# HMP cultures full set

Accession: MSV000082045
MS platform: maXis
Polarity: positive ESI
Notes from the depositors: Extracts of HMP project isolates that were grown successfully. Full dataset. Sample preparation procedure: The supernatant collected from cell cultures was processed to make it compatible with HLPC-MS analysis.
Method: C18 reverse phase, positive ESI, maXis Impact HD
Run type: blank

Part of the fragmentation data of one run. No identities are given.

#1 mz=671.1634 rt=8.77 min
149.0484 20
167.0564 12
207.0359 13
223.0641 16
225.0456 44
239.0974 18
267.0004 12
281.0529 14
283.0281 14
285.0093 20
299.0620 49
355.0701 42
356.0713 13
359.0284 21
429.0894 22
430.0841 18
503.1058 12
671.1639 100

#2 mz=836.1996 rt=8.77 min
149.0445 45
167.0545 75
207.0309 34
209.0118 35
223.0646 90
225.0430 65
239.0945 61
285.0079 38
299.0631 88
344.9781 38
355.0685 100
356.0720 39
371.1051 52
400.9854 44
418.9930 45
563.0579 40
564.0739 45
579.1035 68

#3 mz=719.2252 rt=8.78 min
223.0669 7
225.0431 7
227.0430 4
237.0758 4
283.0358 4
285.0185 4
287.0086 4
299.0631 8
300.0623 7
301.0639 7
355.0723 5
371.1066 4
372.0990 4
430.0898 4
507.0932 4
716.2549 4
717.2460 6
719.2245 100

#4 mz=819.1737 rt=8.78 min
149.0435 47
167.0558 55
221.0853 31
225.0435 72
239.0957 85
285.0107 51
299.0627 81
300.0602 29
344.9775 28
355.0694 100
356.0684 41
357.0698 35
359.0293 35
371.1072 53
372.0961 27
418.9971 28
429.0904 24
563.0776 37

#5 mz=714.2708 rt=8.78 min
167.0542 30
223.0651 60
225.0434 70
239.0948 25
281.0542 26
285.0108 20
297.0791 41
299.0615 100
300.0648 20
344.9752 18
355.0677 76
359.0251 19
429.0883 20
489.0518 24
490.0579 22
505.0908 25
506.0885 25
577.1224 17

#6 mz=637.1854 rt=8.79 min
149.0502 13
167.0536 23
207.0302 14
223.0666 14
225.0428 18
226.0441 14
239.0943 21
281.0514 17
283.0326 17
285.0110 20
297.0824 17
299.0616 100
300.0631 20
301.0611 27
326.9641 13
355.0720 34
419.0014 14
489.0562 18

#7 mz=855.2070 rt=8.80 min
223.0645 4
225.0445 7
226.0449 4
285.0104 6
286.0098 3
299.0631 11
300.0624 5
301.0603 5
355.0710 9
356.0724 6
357.0688 4
371.1001 10
372.1021 7
373.0991 7
445.1246 4
446.1245 3
447.1162 3
855.2064 100

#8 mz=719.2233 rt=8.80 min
149.0442 4
167.0565 13
223.0612 6
237.0780 8
241.0950 5
284.0291 6
286.0136 5
299.0634 10
356.0706 7
372.1091 6
403.9780 4
429.0902 8
445.1186 6
491.0575 5
507.0875 5
717.2109 6
717.2604 9
719.2214 100

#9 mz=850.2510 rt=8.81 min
223.0643 41
225.0435 64
267.0005 24
281.0520 23
285.0100 64
286.0111 16
297.0829 20
299.0621 82
300.0631 24
355.0705 79
356.0715 24
359.0294 38
371.1025 100
372.1034 32
373.0987 19
429.0889 27
445.1216 43
446.1208 18

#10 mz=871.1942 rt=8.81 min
149.0448 14
167.0538 13
225.0430 26
239.0943 23
266.9984 9
281.0511 12
285.0069 12
299.0623 38
300.0624 12
355.0691 42
356.0679 18
359.0260 7
415.0328 11
503.1092 14
541.1188 7
867.2619 7
869.2409 21
871.1838 100

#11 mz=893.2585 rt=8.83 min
149.0451 23
167.0559 30
223.0645 27
225.0437 36
239.0957 23
267.0005 19
285.0098 51
297.0826 16
299.0619 81
300.0620 20
355.0706 100
356.0719 34
357.0663 19
359.0296 45
371.1022 66
372.1033 23
429.0886 25
445.1210 36

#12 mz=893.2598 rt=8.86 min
149.0455 24
167.0554 23
223.0641 28
225.0435 36
239.0950 23
267.0003 20
285.0107 51
286.0123 15
299.0625 68
300.0627 19
355.0712 100
356.0721 25
359.0304 31
371.1020 77
372.1023 21
429.0876 25
445.1197 37
446.1208 16

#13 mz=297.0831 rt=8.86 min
83.0829 17
180.0093 21
191.0034 14
216.0041 12
225.0087 13
225.0447 42
227.0252 46
229.0011 34
254.2890 12
265.0166 12
266.9998 61
268.0024 15
281.0253 14
281.0520 30
281.2573 14
283.0324 100
284.0377 22
285.0226 35

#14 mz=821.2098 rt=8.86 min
149.0455 46
167.0560 51
225.0440 40
226.0442 19
239.0960 68
240.0975 28
241.0932 33
285.0105 28
287.0078 20
299.0624 94
300.0629 53
301.0615 63
355.0708 84
356.0706 74
357.0688 100
358.0688 37
359.0288 22
361.0262 21

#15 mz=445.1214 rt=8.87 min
149.0475 20
167.0574 35
169.0329 21
190.9953 25
207.0353 19
209.0133 29
223.0667 72
224.0657 45
225.0446 91
226.0475 40
227.0282 30
285.0175 18
324.9948 20
343.0094 31
355.0710 35
359.0260 100
360.0240 42
361.0279 27

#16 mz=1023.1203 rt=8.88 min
855.2062 100
856.2056 91
857.2108 64
858.2066 26
858.2944 5
859.2047 15
1019.2541 6
1020.2435 7
1021.2408 11

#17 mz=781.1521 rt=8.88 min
149.0439 2
225.0419 3
239.1003 4
299.0564 4
300.0669 2
371.1009 4
373.1024 2
415.0395 3
429.0928 2
489.0571 3
520.1002 2
521.0979 3
595.1218 2
693.9914 3
777.2729 2
778.2065 3
779.1996 5
781.1526 100

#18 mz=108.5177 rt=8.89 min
83.5284 30
88.0030 100

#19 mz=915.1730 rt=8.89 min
227.9245 11
228.9098 16
243.9447 8
245.9339 14
247.9326 52
248.9149 10
299.9311 14
319.9340 11
321.9277 13
339.9367 11
565.9642 10
677.9803 17
789.9946 15
855.2134 12
856.2151 9
857.2028 12
913.2634 13
915.1740 100

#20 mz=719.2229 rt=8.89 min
266.9973 7
283.0215 10
327.0752 12
419.9970 6
421.0031 7
431.0838 6
439.2031 18
495.2643 18
506.0948 10
508.0894 6
551.3282 9
607.3970 19
663.4571 34
664.4662 6
716.1943 16
716.2485 12
717.2012 18
719.2271 100

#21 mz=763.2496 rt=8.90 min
101.0711 39
149.0462 7
223.0680 7
225.0432 11
299.0634 19
300.0648 6
301.0596 9
355.0661 10
356.0674 7
371.1018 15
429.0901 6
491.0573 12
492.0501 7
582.1025 7
759.2601 10
760.2621 27
761.2514 31
763.2470 100

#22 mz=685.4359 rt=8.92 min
149.0437 5
167.0569 7
223.0629 6
225.0392 7
226.0399 5
281.0486 4
297.0808 4
299.0620 14
355.0743 11
357.0644 5
369.0854 5
371.1003 4
400.9903 4
420.9915 5
489.0588 5
564.0850 4
683.2742 9
685.4341 100

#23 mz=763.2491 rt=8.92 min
101.0712 59
149.0450 9
167.0580 4
225.0466 5
299.0686 6
356.0710 9
401.9855 9
418.9933 5
420.0016 7
420.9862 5
489.0583 4
565.0637 4
580.1008 5
743.1520 4
760.2674 5
761.2236 8
761.2627 5
763.2471 100

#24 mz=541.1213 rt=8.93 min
97.1030 2
167.0557 2
208.0350 2
209.0206 2
227.0426 3
239.0997 2
241.0728 2
282.2741 2
283.0303 2
285.0195 2
299.0599 4
301.0620 5
346.9785 3
362.0251 2
417.0342 2
505.1048 2
538.5426 2
541.1211 100

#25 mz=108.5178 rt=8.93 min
108.0804 100
108.8587 17
108.9033 14

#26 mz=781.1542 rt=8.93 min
131.0519 4
149.0468 5
167.0546 5
237.0813 7
287.0126 4
299.0691 6
344.9755 4
355.0727 4
415.0472 4
490.0519 4
491.0580 4
743.1595 9
744.1484 4
746.1475 3
777.2935 5
778.2383 6
779.2338 4
781.1552 100

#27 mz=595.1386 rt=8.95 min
207.0331 10
209.0138 7
223.0648 31
224.0659 10
225.0440 43
226.0443 9
266.9988 13
281.0507 12
283.0305 13
285.0109 16
297.0835 26
298.0834 9
299.0628 100
300.0624 28
301.0600 11
355.0703 48
356.0702 15
357.0704 12

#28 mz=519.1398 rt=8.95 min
149.0450 18
167.0557 34
207.0325 8
223.0649 38
224.0663 8
225.0432 47
226.0441 10
227.0237 8
239.0956 11
266.9999 11
281.0517 12
283.0322 11
299.0620 100
300.0622 21
301.0593 13
344.9774 15
359.0301 9
415.0367 24

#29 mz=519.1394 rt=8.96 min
147.0667 7
149.0448 23
167.0560 41
223.0653 17
225.0437 24
226.0435 7
239.0954 11
267.0002 11
281.0516 13
283.0300 16
299.0622 100
300.0626 24
301.0593 11
344.9775 21
359.0296 11
415.0381 25
416.0381 10
417.0361 8

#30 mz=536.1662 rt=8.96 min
147.0659 6
149.0456 22
167.0550 22
225.0439 12
239.0970 11
267.0002 9
281.0528 12
283.0305 10
299.0631 100
300.0639 20
301.0610 17
344.9767 14
359.0292 11
415.0408 23
416.0372 10
503.1077 22
504.1095 11
505.1067 9

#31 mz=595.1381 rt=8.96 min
207.0327 10
209.0128 10
223.0618 32
225.0427 54
226.0443 16
227.0226 13
267.0038 10
268.9788 8
281.0515 10
283.0327 20
285.0202 12
297.0859 34
299.0625 100
300.0620 24
301.0594 22
355.0727 56
356.0699 22
357.0659 12

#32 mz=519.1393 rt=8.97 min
91.0574 6
147.0660 7
149.0451 30
167.0560 45
168.0572 6
223.0653 10
225.0439 20
239.0954 11
266.9999 12
281.0518 14
283.0316 18
299.0623 100
300.0627 24
301.0598 13
344.9767 24
359.0282 13
415.0370 25
416.0356 9

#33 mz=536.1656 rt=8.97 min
149.0453 19
167.0561 25
223.0640 8
225.0421 12
239.0960 9
266.9987 9
281.0519 16
283.0310 10
299.0620 100
300.0632 21
301.0601 15
344.9775 13
359.0292 12
415.0368 19
416.0374 8
503.1065 19
504.1076 11
505.1056 8

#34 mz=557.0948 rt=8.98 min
95.0776 4
111.1136 3
149.0435 4
149.0636 4
191.8953 3
217.0825 3
227.0231 3
283.0242 5
285.0144 5
299.0602 3
344.7819 3
344.9795 4
355.0715 4
415.0207 4
514.8403 3
515.0026 3
521.2704 3
557.0927 100

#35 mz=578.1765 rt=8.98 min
149.0445 24
167.0559 35
225.0438 12
239.0966 16
281.0494 14
283.0307 9
299.0618 100
300.0637 29
301.0584 15
344.9750 23
345.9785 11
359.0285 20
360.0290 10
415.0374 21
417.0395 9
418.9970 11
503.1119 19
504.1103 9

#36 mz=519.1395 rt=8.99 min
91.0577 7
147.0667 6
149.0449 28
167.0563 38
223.0646 12
225.0430 13
239.0950 11
266.9991 7
281.0519 13
283.0318 8
299.0624 100
300.0628 28
301.0613 14
344.9773 18
359.0288 14
415.0378 29
416.0377 10
417.0344 7

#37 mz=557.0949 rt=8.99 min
80.9468 6
83.0858 4
167.0561 4
209.0090 4
253.1629 3
278.9737 3
285.0150 3
299.0637 5
299.3020 3
311.2357 3
335.0353 3
344.9690 4
346.9086 3
389.1709 3
457.1371 3
469.1594 4
555.4227 3
557.0946 100

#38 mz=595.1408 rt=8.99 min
149.0462 13
167.0541 16
207.0334 12
223.0622 33
225.0433 62
239.0959 30
267.0001 23
268.9790 14
281.0519 24
283.0326 18
285.0107 32
297.0820 24
299.0626 97
300.0645 27
301.0622 19
355.0705 100
356.0696 31
357.0688 28

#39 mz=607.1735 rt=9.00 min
149.0447 19
163.0611 39
167.0560 21
181.0716 99
182.0708 14
223.0642 8
225.0436 24
237.0800 100
238.0798 16
239.0887 13
299.0619 39
300.0623 10
311.0967 30
312.0967 9
355.0702 19
385.1171 17
386.1178 8
607.1729 8

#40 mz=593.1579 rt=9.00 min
149.0461 20
167.0571 16
223.0637 17
225.0452 28
239.0943 34
267.0002 21
281.0502 12
283.0307 11
285.0080 22
297.0861 15
299.0627 86
300.0617 20
344.9814 9
355.0704 100
356.0718 35
357.0682 21
402.9610 9
418.9978 16

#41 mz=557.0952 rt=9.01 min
87.0460 6
87.9797 9
91.0566 8
173.9897 8
208.9956 7
209.1893 8
209.8672 9
213.1324 8
269.8686 8
288.8601 7
317.9239 8
317.9536 8
353.0949 7
359.0158 8
376.9866 7
384.9637 8
429.0826 8
557.0975 100

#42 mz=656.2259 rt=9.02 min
181.0709 4
223.0652 5
237.0803 100
238.0801 22
239.0775 11
311.0999 6
656.2263 5

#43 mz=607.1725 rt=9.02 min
149.0452 29
163.0636 20
167.0567 13
181.0718 62
182.0713 10
223.0645 20
224.0656 9
225.0430 18
237.0797 100
238.0801 20
239.0931 17
299.0635 28
311.0981 24
313.0988 8
344.9773 8
355.0712 26
385.1194 17
387.1135 7

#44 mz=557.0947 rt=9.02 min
87.0446 10
134.1034 8
167.0559 9
190.9072 9
192.9874 10
218.9319 11
220.8666 8
225.0527 9
225.0762 7
228.9689 10
284.8183 7
285.0088 11
342.7875 10
344.9791 7
355.0699 9
359.0219 7
554.2390 9
557.0933 100

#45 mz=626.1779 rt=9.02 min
149.0452 37
167.0552 17
225.0444 18
237.0809 80
238.0832 22
239.0889 28
285.0124 27
299.0647 53
300.0595 22
355.0686 100
356.0697 31
357.0693 31
373.0802 22
418.9960 25
475.0057 15
477.0032 14
563.0773 21
577.1186 16

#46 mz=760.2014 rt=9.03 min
207.0324 13
223.0640 51
224.0656 14
225.0433 66
281.0500 16
285.0105 21
297.0832 25
299.0625 65
300.0645 19
355.0699 46
356.0717 14
371.1020 100
372.1018 33
373.0958 18
429.0900 25
430.0885 14
445.1214 17
760.1999 25

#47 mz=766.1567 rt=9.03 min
223.0648 24
225.0441 28
226.0436 14
283.0346 8
297.0831 9
299.0607 24
300.0622 17
301.0582 16
356.0728 12
357.0711 13
371.1023 18
372.1044 9
373.1022 22
763.2059 23
763.2485 33
764.2033 12
764.2481 31
766.1558 100

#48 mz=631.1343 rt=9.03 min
82.9448 5
99.0756 3
149.0425 5
225.0460 8
237.0773 6
241.1796 3
270.9667 4
279.2318 4
283.0449 4
285.0111 6
295.1097 5
300.0579 6
356.0726 5
357.0736 4
429.0901 7
473.2072 4
629.2048 5
631.1349 100

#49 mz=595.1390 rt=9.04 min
80.9478 11
223.0638 28
225.0433 54
226.0429 17
227.0289 16
227.0507 16
237.0821 28
266.9942 12
281.0482 11
282.0535 16
285.0092 15
297.0845 24
298.0837 11
299.0621 100
300.0638 55
301.0627 10
355.0703 76
356.0745 23

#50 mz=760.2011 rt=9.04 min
223.0642 54
224.0647 11
225.0433 51
267.0010 11
281.0522 11
285.0106 24
297.0833 27
299.0623 62
300.0629 15
355.0707 45
356.0701 19
359.0291 15
371.1017 100
372.1017 31
373.0988 18
429.0897 24
445.1208 14
760.2002 25

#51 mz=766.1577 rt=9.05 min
223.0642 15
225.0428 26
226.0441 13
227.0398 11
285.0120 10
287.0072 10
299.0612 26
300.0599 8
301.0583 16
355.0705 14
357.0683 17
371.1003 9
372.1016 10
373.0972 23
374.1025 7
763.2470 21
764.2503 17
766.1551 100

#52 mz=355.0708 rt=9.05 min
82.9451 7
91.0577 25
180.0478 6
184.8961 7
193.9804 8
209.0063 7
240.9516 13
267.0020 16
267.9124 6
268.1302 5
268.9819 30
269.9742 8
285.0099 100
301.0701 6
303.0238 9
335.2717 7
353.1621 7
355.0683 79

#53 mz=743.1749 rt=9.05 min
167.0569 21
207.0325 16
223.0637 31
225.0447 45
266.9998 32
268.9785 22
285.0114 71
299.0645 52
300.0615 20
301.0600 15
355.0697 85
356.0732 37
357.0700 31
359.0318 21
371.1016 100
372.1055 28
373.0985 19
429.0898 28

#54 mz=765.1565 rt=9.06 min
223.0639 8
224.0646 4
225.0441 9
226.0448 4
227.0418 3
285.0109 3
299.0627 8
300.0639 5
301.0618 5
355.0699 6
356.0695 4
357.0686 3
371.1027 9
372.1017 7
373.0991 8
374.1024 4
763.2479 5
765.1556 100

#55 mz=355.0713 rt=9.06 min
75.0451 4
91.0578 7
111.0473 4
114.0733 7
195.0047 5
209.0230 4
214.9930 6
227.0181 4
241.9488 4
266.9998 5
268.9797 29
278.9725 7
285.0089 71
286.0147 19
287.0075 7
303.0247 4
339.0147 4
355.0695 100

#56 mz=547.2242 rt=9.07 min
91.0567 23
167.0550 25
225.0416 47
267.0014 24
283.0285 16
299.0628 91
300.0619 19
355.0723 71
356.0679 27
357.0691 17
359.0266 100
360.0327 31
373.0779 22
429.0907 83
430.0879 26
431.0839 21
544.1243 23
545.1167 22

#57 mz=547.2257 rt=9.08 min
91.0571 44
225.0439 43
267.0004 29
281.0544 31
283.0335 29
285.0089 56
299.0620 78
300.0618 48
355.0701 91
356.0621 33
357.0656 34
359.0264 93
360.0284 67
361.0246 29
429.0880 100
430.0903 46
431.0922 35
544.1225 29

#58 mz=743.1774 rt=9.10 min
167.0544 26
225.0419 50
239.0947 15
266.9985 16
281.0527 21
285.0106 39
299.0605 93
300.0631 25
301.0621 19
355.0707 100
356.0709 33
357.0650 25
359.0291 24
371.1021 85
372.1022 29
415.0337 22
429.0882 34
503.1055 17

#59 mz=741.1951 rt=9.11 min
149.0455 24
167.0562 32
225.0438 35
239.0951 27
266.9977 13
281.0520 16
283.0315 11
285.0095 16
299.0627 100
300.0628 28
301.0612 16
344.9767 19
355.0699 27
359.0290 31
415.0378 20
429.0892 28
503.1087 21
504.1101 11

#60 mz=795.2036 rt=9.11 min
223.0647 7
225.0440 15
237.0797 23
238.0826 12
239.0814 8
285.0112 9
299.0622 17
300.0636 9
301.0626 7
355.0734 9
356.0727 9
357.0708 8
359.0282 6
371.0983 11
372.1018 11
373.0975 8
429.0903 6
795.2029 100

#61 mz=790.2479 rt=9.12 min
223.0649 33
225.0432 46
237.0797 100
238.0801 22
266.9995 20
281.0524 15
285.0102 37
299.0619 65
300.0640 18
355.0706 43
356.0714 19
359.0289 28
371.1016 75
372.1025 27
373.1004 15
429.0896 31
445.1207 31
503.1087 18

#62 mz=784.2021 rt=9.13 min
149.0444 36
167.0563 28
223.0634 28
225.0435 73
237.0802 69
239.0954 18
266.9987 21
281.0518 22
283.0298 19
285.0090 43
299.0633 100
355.0712 37
359.0298 34
371.0990 19
429.0893 21
503.1076 36
781.1320 19
784.1962 30

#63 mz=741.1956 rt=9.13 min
149.0452 27
167.0555 27
221.0846 9
225.0438 26
239.0954 29
281.0515 23
299.0621 100
300.0628 26
301.0601 15
344.9766 13
355.0703 25
359.0289 32
360.0296 10
415.0370 21
429.0894 28
430.0894 11
503.1082 23
504.1088 12

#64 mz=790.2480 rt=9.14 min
223.0647 32
225.0434 41
237.0801 100
238.0805 24
267.0005 17
281.0514 17
285.0110 31
299.0627 68
300.0626 16
355.0703 50
356.0709 16
359.0296 25
371.1019 76
372.1019 26
373.0992 16
429.0902 28
445.1204 36
503.1083 17

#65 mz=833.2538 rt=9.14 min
167.0560 26
225.0437 39
237.0792 59
239.0963 20
285.0091 43
299.0616 100
300.0636 26
355.0702 55
356.0698 24
359.0284 51
360.0287 19
371.1017 69
372.1026 21
429.0899 31
430.0887 21
445.1211 35
503.1080 46
504.1089 21

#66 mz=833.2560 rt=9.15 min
149.0449 20
167.0552 20
223.0635 18
225.0422 26
237.0793 43
239.0929 24
285.0096 41
299.0615 100
300.0629 18
355.0699 42
359.0297 31
371.1026 52
372.1023 17
429.0877 32
445.1172 27
446.1208 16
503.1066 41
504.1136 15

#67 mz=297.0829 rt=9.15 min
90.9777 15
192.0067 21
207.0268 23
209.0137 25
210.9880 27
223.0261 15
225.0471 100
226.0501 35
227.0152 16
228.9980 25
248.9870 36
265.0196 62
267.0023 96
267.9968 22
278.2184 22
281.0497 58
283.0284 93
285.0075 22

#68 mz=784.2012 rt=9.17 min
149.0444 23
167.0576 22
223.0644 16
225.0453 35
237.0814 43
239.0955 23
266.9980 16
285.0154 25
299.0625 100
344.9768 23
359.0322 42
429.0900 31
503.1099 46
781.1307 29
781.2238 19
782.1407 16
782.1877 19
784.1968 34

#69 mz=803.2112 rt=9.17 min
149.0441 41
167.0529 31
225.0425 49
239.0967 31
281.0473 29
285.0133 31
299.0607 74
300.0652 26
344.9799 31
355.0695 100
357.0718 33
371.1014 75
372.1038 42
373.0991 44
415.0333 22
418.9964 37
563.0729 64
801.2057 36

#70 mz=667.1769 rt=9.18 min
147.0704 24
149.0469 65
167.0552 62
225.0440 69
226.0478 25
239.0953 80
240.0938 24
267.0012 29
281.0490 25
285.0005 30
299.0631 77
355.0690 100
356.0678 33
357.0663 27
359.0258 49
360.0228 25
429.0966 52
613.1481 27

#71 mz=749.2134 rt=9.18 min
167.0550 23
225.0443 22
227.0407 11
267.0141 9
283.0355 11
299.0600 17
301.0597 19
355.0679 24
357.0680 12
371.0979 14
373.0942 13
447.1186 11
745.2643 10
746.1909 45
746.2776 20
747.1829 55
747.2822 17
749.2188 100

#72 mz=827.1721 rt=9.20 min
101.0711 8
147.0634 5
225.0452 15
226.0378 5
237.0807 5
297.0912 4
299.0621 8
300.0600 10
355.0712 5
356.0726 5
371.0998 9
373.0986 9
491.0528 4
823.2439 12
824.2513 16
825.1203 6
825.2540 14
827.1716 100

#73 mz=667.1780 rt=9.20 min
149.0493 18
167.0590 52
221.0838 19
223.0619 16
225.0422 47
239.0953 74
241.0926 16
283.0274 26
299.0625 58
355.0707 100
357.0653 25
359.0290 25
361.0204 15
403.3664 20
415.0435 32
418.9969 21
429.0853 28
503.1066 21

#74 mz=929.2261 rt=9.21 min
101.0707 8
225.0429 20
285.0087 8
299.0602 22
301.0594 7
355.0680 19
356.0724 9
357.0681 10
359.0261 9
371.1034 18
372.1035 12
373.1053 11
431.0897 7
445.1159 8
925.2465 15
926.2468 20
927.2478 20
929.2280 100
